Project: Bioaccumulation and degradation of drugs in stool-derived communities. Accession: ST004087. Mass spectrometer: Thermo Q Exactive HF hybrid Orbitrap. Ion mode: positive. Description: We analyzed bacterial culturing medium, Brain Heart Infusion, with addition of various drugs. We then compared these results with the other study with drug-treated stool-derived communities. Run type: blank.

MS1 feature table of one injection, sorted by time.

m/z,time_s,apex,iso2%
149.117,142,3.3e4,-
140.071,142,3.1e4,-
206.136,142,3.8e5,-
85.029,142,7.9e4,-
195.994,142,7.6e4,-
208.139,142,7.4e4,-
154.061,142,6.2e4,-
289.889,142,5.3e4,-
168.920,142,4.6e4,-
76.076,142,3.7e4,-
208.108,142,3.6e4,-
279.180,142,3.4e4,-
296.207,142,3.2e4,-
303.147,142,2.9e4,-
287.889,143,2.8e5,-
332.893,143,6.7e4,-
69.070,143,5.6e4,-
204.123,143,5.4e4,-
304.248,143,4.5e4,-
294.863,143,4.1e4,-
158.961,143,3.9e4,-
177.149,143,3.6e4,-
88.051,143,3.3e4,-
170.027,143,3.2e4,-
153.102,143,3.1e4,-
146.118,143,3.1e4,-
242.118,143,2.1e5,-
299.913,143,8.6e4,-
137.000,143,3.4e4,-
214.080,144,1.8e5,-
236.957,144,5.5e4,-
303.948,144,5.1e4,-
326.254,144,4.6e4,-
341.924,144,3.9e4,-
404.817,144,3.1e4,-
380.199,144,3.0e4,-
307.900,144,2.7e4,-
234.957,144,2.7e5,-
201.991,144,1.5e5,-
77.040,144,1.1e5,-
